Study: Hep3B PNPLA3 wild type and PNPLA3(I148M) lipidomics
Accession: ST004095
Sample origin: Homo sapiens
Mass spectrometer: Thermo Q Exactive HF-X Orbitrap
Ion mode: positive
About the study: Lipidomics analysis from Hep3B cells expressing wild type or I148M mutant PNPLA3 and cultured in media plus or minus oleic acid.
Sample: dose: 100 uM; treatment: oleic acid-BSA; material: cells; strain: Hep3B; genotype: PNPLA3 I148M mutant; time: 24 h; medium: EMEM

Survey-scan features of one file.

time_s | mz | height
1279 | 968.864 | 6.3e6
1279 | 1289.188 | 6.1e6
1279 | 1342.222 | 4.2e6
1279 | 1341.219 | 3.0e6
1279 | 876.801 | 3.0e6
1279 | 697.590 | 2.4e6
1279 | 313.143 | 1.2e6
1279 | 744.666 | 9.3e5
1280 | 949.818 | 5.8e6
1280 | 987.833 | 4.4e6
1280 | 916.832 | 3.9e6
1280 | 972.885 | 3.8e6
1280 | 961.819 | 3.4e6
1280 | 1000.892 | 2.0e6
1280 | 645.581 | 1.8e6
1280 | 1003.809 | 1.7e6
1280 | 680.480 | 1.5e6
1280 | 965.793 | 1.5e6
1280 | 617.550 | 1.2e6
1280 | 391.284 | 1.2e6
1280 | 420.318 | 6.6e5
1280 | 659.513 | 6.1e5
1281 | 868.823 | 7.0e6
1281 | 1367.234 | 2.3e6
1281 | 383.331 | 1.6e6
1281 | 888.837 | 1.2e6
1281 | 282.279 | 1.0e6
1281 | 851.788 | 8.0e5
1281 | 229.708 | 5.7e5
1281 | 228.196 | 4.9e5
1282 | 890.817 | 4.8e6
1282 | 955.852 | 1.3e6
1282 | 1037.852 | 1.1e6
1282 | 273.185 | 8.2e5
1282 | 1847.685 | 7.7e5
1282 | 1909.708 | 6.9e5
1283 | 974.873 | 5.0e6
1283 | 939.778 | 4.1e6
1283 | 1820.668 | 2.5e6
1283 | 1419.266 | 2.2e6
1283 | 877.805 | 1.6e6
1283 | 1619.464 | 1.2e6
1283 | 977.794 | 1.2e6
1283 | 214.379 | 1.1e6
1283 | 1857.680 | 7.2e5
1283 | 1567.431 | 7.0e5
1283 | 1831.664 | 6.9e5
1283 | 1883.692 | 5.8e5
1283 | 313.274 | 5.5e5
1283 | 1052.918 | 5.3e5
1283 | 1356.237 | 5.2e5
1284 | 723.602 | 6.0e6
1284 | 862.822 | 3.5e6
1284 | 942.848 | 3.1e6
1284 | 1393.248 | 1.5e6
1284 | 1593.450 | 1.2e6
1284 | 865.806 | 9.9e5
1284 | 1011.837 | 8.7e5
1284 | 211.133 | 7.1e5
1284 | 1084.926 | 5.9e5
1284 | 1056.842 | 5.5e5
1285 | 745.656 | 6.6e6
1285 | 619.565 | 6.5e6
1285 | 591.535 | 3.1e6
1285 | 1793.647 | 1.9e6
1285 | 563.539 | 1.3e6
1285 | 864.798 | 1.1e6
1285 | 707.605 | 1.1e6
1285 | 739.574 | 9.6e5
1285 | 600.468 | 9.2e5
1285 | 1059.912 | 9.2e5
1285 | 589.555 | 8.5e5
1285 | 743.678 | 6.9e5
1285 | 350.326 | 5.4e5
1286 | 948.858 | 6.7e6
1286 | 913.761 | 4.4e6
1286 | 1767.634 | 1.7e6
1286 | 1039.864 | 1.6e6
1286 | 730.660 | 1.2e6
1286 | 234.097 | 9.9e5
1286 | 1028.916 | 9.6e5
1286 | 637.623 | 9.3e5
1286 | 468.389 | 7.6e5
1286 | 504.041 | 7.6e5
1286 | 1090.937 | 7.0e5
1286 | 1079.944 | 6.6e5
1286 | 223.204 | 5.0e5
1287 | 996.894 | 5.0e6
1287 | 1060.926 | 4.7e6
1287 | 836.806 | 2.7e6
1287 | 760.583 | 1.4e6
1287 | 367.336 | 8.9e5
1287 | 1055.840 | 7.3e5
1287 | 664.643 | 5.3e5
1288 | 593.550 | 4.0e6
1288 | 381.351 | 1.2e6
1288 | 271.151 | 1.2e6
1288 | 383.367 | 1.1e6
1288 | 1058.911 | 9.2e5
1288 | 1087.944 | 6.9e5
1288 | 975.833 | 5.8e5
1288 | 871.772 | 6.4e6
1288 | 1013.849 | 3.0e6
1288 | 565.519 | 2.1e6
1288 | 887.747 | 2.0e6
1288 | 923.847 | 1.3e6
1288 | 1064.921 | 9.1e5
1288 | 403.232 | 6.7e5
1288 | 732.550 | 6.6e5
1288 | 226.951 | 5.6e5
1289 | 980.864 | 4.8e6
1289 | 1291.202 | 3.5e6
1289 | 654.619 | 1.9e6
1289 | 570.457 | 1.7e6
1289 | 1022.910 | 1.3e6
1289 | 438.378 | 1.1e6
1289 | 723.511 | 8.9e5
1289 | 681.483 | 6.2e5
1290 | 1381.251 | 5.1e6
1290 | 749.621 | 3.7e6
1290 | 657.593 | 3.6e6
1290 | 989.848 | 2.3e6
1290 | 274.274 | 2.1e6
1290 | 727.638 | 1.4e6
1290 | 546.285 | 9.6e5
1290 | 1041.925 | 8.9e5
1290 | 1595.460 | 7.2e5
1291 | 950.264 | 4.8e6
1291 | 967.612 | 4.8e6
1291 | 951.253 | 3.3e6
1291 | 1925.739 | 3.1e6
1291 | 968.631 | 3.0e6
1291 | 1905.688 | 2.4e6
1291 | 1691.466 | 1.4e6
1291 | 1924.724 | 1.4e6
1291 | 1950.742 | 1.1e6
1291 | 644.493 | 1.0e6
1291 | 496.420 | 1.0e6
1291 | 726.691 | 1.0e6
1291 | 565.566 | 9.8e5
1292 | 1000.923 | 4.7e6
1292 | 214.383 | 3.4e6
1292 | 239.715 | 2.4e6
1292 | 666.600 | 2.1e6
1292 | 942.855 | 2.0e6
1292 | 239.722 | 2.0e6
1292 | 614.484 | 1.8e6
1292 | 526.431 | 1.8e6
1292 | 239.966 | 1.6e6
1292 | 239.973 | 1.3e6
1292 | 211.188 | 1.2e6
1293 | 999.910 | 4.1e6
1293 | 214.380 | 3.2e6
1293 | 700.606 | 1.9e6
1294 | 1879.668 | 3.2e6
1294 | 683.657 | 1.9e6
1294 | 208.298 | 1.6e6
1294 | 964.898 | 1.6e6
1294 | 717.613 | 1.3e6
1294 | 302.789 | 1.2e6
1294 | 639.582 | 1.1e6
1295 | 233.211 | 1.9e6
1295 | 549.487 | 1.5e6
1295 | 233.462 | 1.4e6
1295 | 669.625 | 1.4e6
1295 | 233.218 | 1.3e6
1295 | 233.469 | 1.3e6
1295 | 703.654 | 1.3e6
1295 | 205.407 | 1.2e6
1295 | 701.583 | 1.1e6
1296 | 687.630 | 4.6e6
1296 | 941.241 | 4.2e6
1296 | 1853.654 | 3.9e6
1296 | 699.603 | 3.3e6
1296 | 770.681 | 3.1e6
1296 | 942.261 | 2.8e6
1296 | 975.912 | 2.4e6
1296 | 933.383 | 2.2e6
1296 | 658.509 | 1.3e6
1296 | 575.503 | 1.3e6
1296 | 540.447 | 1.1e6
1296 | 953.793 | 5.8e6
1296 | 665.598 | 4.5e6
1296 | 665.655 | 4.4e6
1296 | 924.596 | 4.3e6
1296 | 925.585 | 2.9e6
1296 | 600.468 | 1.6e6
1296 | 760.582 | 1.1e6
1297 | 956.864 | 6.8e6
1297 | 1826.637 | 2.2e6
1297 | 1800.622 | 1.6e6
1297 | 384.326 | 1.2e6
1297 | 1040.919 | 1.2e6
1297 | 702.535 | 1.0e6
1297 | 226.959 | 1.0e6
1298 | 914.884 | 3.1e6
1298 | 915.899 | 1.8e6
1298 | 899.907 | 1.7e6
1298 | 1048.927 | 1.3e6
1298 | 218.211 | 1.2e6
